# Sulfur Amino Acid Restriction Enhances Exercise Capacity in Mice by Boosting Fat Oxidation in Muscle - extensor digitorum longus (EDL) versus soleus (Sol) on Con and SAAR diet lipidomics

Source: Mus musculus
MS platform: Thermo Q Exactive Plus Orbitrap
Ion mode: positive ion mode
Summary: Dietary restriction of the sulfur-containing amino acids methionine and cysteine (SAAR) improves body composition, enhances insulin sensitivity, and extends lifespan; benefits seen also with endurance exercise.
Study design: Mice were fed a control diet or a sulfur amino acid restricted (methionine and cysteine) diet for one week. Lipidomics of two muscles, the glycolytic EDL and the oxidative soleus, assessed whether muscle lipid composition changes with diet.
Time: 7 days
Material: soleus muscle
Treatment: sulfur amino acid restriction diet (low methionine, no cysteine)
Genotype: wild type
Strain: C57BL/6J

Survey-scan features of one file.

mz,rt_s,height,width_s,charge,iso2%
297.184,495,1.5e6,11,1,-
704.435,495,1.4e6,8,1,-
351.289,495,1.1e6,21,1,-
676.417,495,8.8e5,14,1,-
702.535,495,6.2e5,14,1,-
377.304,495,5.7e5,61,-,-
437.362,495,5.3e5,66,-,-
916.517,495,4.8e5,28,-,-
627.389,495,4.2e5,8,-,-
634.370,495,3.7e5,8,-,-
324.289,495,3.6e5,15,-,-
458.347,496,2.0e6,11,-,-
554.287,496,1.3e6,10,1,-
370.214,496,1.2e6,10,-,-
265.252,496,1.1e6,36,1,-
918.533,496,5.3e5,46,-,-
426.074,496,5.0e5,11,-,-
530.287,496,4.1e5,8,-,-
463.302,496,4.0e5,8,-,-
439.340,496,4.0e5,29,-,-
452.408,496,3.7e5,18,-,-
750.441,496,3.4e5,7,-,-
380.257,497,2.2e6,10,1,-
291.267,497,1.4e6,11,-,-
546.355,497,1.4e6,15,-,-
730.566,497,1.3e6,12,1,-
322.273,497,1.1e6,18,1,-
504.352,497,9.8e5,10,-,-
466.425,497,5.4e5,26,-,-
430.294,497,5.0e5,10,-,-
532.258,497,3.5e5,14,-,-
441.188,499,1.7e6,10,-,-
269.138,499,1.5e6,8,-,-
420.259,499,1.0e6,8,-,-
321.241,499,1.0e6,7,-,-
724.498,499,6.9e5,6,-,-
436.326,499,6.9e5,8,-,-
334.295,499,5.6e5,42,-,-
461.285,499,4.9e5,8,-,-
492.316,499,4.6e5,6,-,-
431.289,499,4.3e5,7,-,-
297.159,500,2.6e6,10,1,-
658.509,500,8.7e5,14,1,-
594.376,500,5.9e5,14,1,-
419.276,500,5.0e5,17,-,-
900.522,500,3.4e5,45,-,-
430.352,500,3.4e5,64,-,-
991.671,502,3.4e6,7,1,-
267.174,502,2.9e6,10,1,-
399.358,502,9.6e5,10,-,-
571.237,502,7.3e5,8,-,-
528.308,502,6.1e5,10,-,-
495.988,502,5.2e5,8,-,-
297.242,503,1.9e6,10,1,-
500.372,503,1.6e6,10,-,-
414.321,503,1.2e6,13,-,-
570.355,503,9.9e5,18,1,-
314.268,503,8.5e5,8,-,-
496.691,503,5.4e5,6,-,-
473.344,503,5.1e5,8,-,-
534.295,503,4.7e5,8,-,-
547.359,503,4.5e5,15,-,-
397.294,503,4.3e5,14,-,-
254.247,503,3.4e5,7,-,-
538.314,504,9.3e5,13,1,-
293.283,504,8.4e5,10,-,-
323.257,504,4.1e5,10,-,-
799.556,504,3.8e5,6,2,-
637.515,504,3.7e5,8,-,-
333.276,506,2.9e6,8,1,-
285.184,506,2.0e6,10,1,-
622.371,506,1.7e6,13,1,-
369.383,506,1.3e6,11,1,-
902.538,506,1.2e6,48,-,-
475.297,506,1.1e6,13,1,-
275.273,506,9.4e5,10,-,-
356.352,506,9.4e5,8,-,-
430.388,506,9.0e5,8,-,-
568.456,506,8.1e5,13,1,-
410.398,506,7.8e5,8,-,-
276.240,506,6.3e5,10,-,-
490.316,506,6.1e5,10,-,-
386.304,506,5.2e5,11,-,-
427.397,506,5.2e5,17,-,-
251.237,506,5.1e5,26,-,-
409.367,506,4.9e5,10,-,-
402.321,506,4.2e5,29,-,-
412.320,506,4.1e5,14,-,-
315.229,506,4.0e5,7,-,-
492.324,506,4.0e5,10,-,-
620.391,506,3.8e5,14,-,-
550.446,506,3.8e5,10,-,-
425.362,506,3.6e5,26,-,-
606.376,507,1.3e6,13,1,-
632.391,507,8.8e5,8,1,-
291.195,507,7.3e5,10,-,-
400.378,507,7.2e5,10,-,-
341.247,507,5.6e5,59,-,-
449.362,507,5.3e5,18,-,-
716.449,507,4.3e5,13,-,-
777.543,507,4.0e5,10,2,-
270.315,507,3.9e5,8,-,-
445.305,507,3.5e5,7,-,-
370.295,509,7.7e5,11,-,-
608.392,509,4.5e5,17,-,-
276.232,509,4.1e5,8,-,-
570.457,510,1.7e6,14,1,-
426.393,510,1.4e6,17,-,-
624.387,510,7.2e5,10,1,-
429.318,510,6.6e5,10,-,-
407.336,510,6.4e5,10,-,-
622.407,510,5.0e5,11,1,-
755.530,510,4.2e5,8,2,-
375.250,510,3.6e5,10,-,-
363.286,511,2.1e6,10,1,-
336.325,511,1.1e6,11,-,-
646.407,511,8.8e5,13,1,-
383.351,511,8.7e5,10,-,-
540.366,511,4.0e5,8,-,-
336.253,511,3.5e5,15,-,-
388.393,511,3.5e5,6,-,-
323.198,513,3.1e6,15,1,-
313.215,513,2.8e6,18,1,-
468.441,513,2.3e6,11,1,-
363.325,513,1.9e6,11,1,-
454.425,513,1.5e6,13,1,-
480.441,513,1.3e6,11,1,-
398.362,513,1.3e6,13,1,-
403.318,513,1.2e6,11,1,-
706.452,513,1.2e6,11,1,-
482.456,513,8.1e5,14,1,-
496.435,513,5.6e5,62,-,-
440.409,513,4.9e5,17,-,-
733.517,513,4.2e5,7,2,-
528.425,513,4.1e5,105,-,-
627.438,513,4.0e5,8,1,-
439.389,513,3.7e5,7,-,-
345.314,513,3.4e5,10,-,-
269.190,514,2.9e6,11,1,-
544.337,514,1.3e6,10,-,-
305.282,514,6.4e5,13,-,-
330.242,514,6.1e5,7,-,-
271.242,516,3.4e6,18,1,-
372.229,516,2.9e6,10,1,35
440.373,516,2.2e6,11,1,-
283.263,516,1.2e6,71,1,-
400.320,516,1.0e6,21,1,-
564.329,516,5.4e5,14,-,-
633.485,516,4.1e5,17,1,-
711.504,516,3.9e5,10,2,-
363.310,517,2.5e6,10,1,-
526.431,517,2.1e6,13,1,-
380.336,517,1.9e6,10,-,-
265.195,517,1.0e6,13,1,-
346.273,517,9.2e5,14,-,-
385.292,517,8.8e5,10,-,-
407.371,517,6.8e5,18,-,-
310.237,517,6.7e5,7,-,-
516.441,517,5.9e5,8,-,-
490.248,517,5.2e5,8,-,-
689.491,517,4.7e5,11,2,-
345.239,517,4.6e5,11,-,-
760.577,517,4.1e5,10,-,-
452.424,517,3.4e5,11,-,-
482.419,518,8.0e5,18,1,-
453.393,518,5.4e5,11,-,-
465.393,518,5.4e5,14,-,-
552.498,518,3.9e5,11,-,-
329.245,520,3.3e6,18,1,-
325.310,520,1.0e6,13,1,-
451.378,520,9.1e5,15,1,-
468.404,520,6.0e5,22,1,-
510.451,520,5.8e5,20,-,-
411.346,520,5.4e5,15,-,-
500.430,520,4.7e5,49,-,-
667.478,520,4.7e5,8,2,-
502.389,520,4.4e5,10,-,-
496.399,520,3.4e5,29,-,-
406.367,521,2.2e6,21,-,-
267.268,521,1.4e6,58,1,-
480.308,521,1.1e6,11,-,-
380.352,521,8.8e5,17,1,-
690.457,521,8.1e5,10,1,-
498.415,521,6.9e5,50,1,-
903.542,521,6.3e5,43,-,-
372.347,521,5.0e5,10,-,-
416.336,523,1.9e6,20,1,-
253.252,523,1.7e6,31,-,-
480.344,523,1.5e6,11,1,-
344.315,523,6.6e5,14,-,-
716.551,523,5.4e5,10,-,-
273.257,523,3.8e5,10,-,-
428.280,523,3.4e5,7,-,-
482.405,524,2.3e6,13,1,-
482.360,524,1.4e6,8,1,-
394.367,524,9.8e5,17,1,-
327.289,524,4.5e5,11,-,-
645.465,524,4.0e5,8,2,-
343.187,524,3.7e5,7,-,-
299.258,525,2.6e6,31,1,-
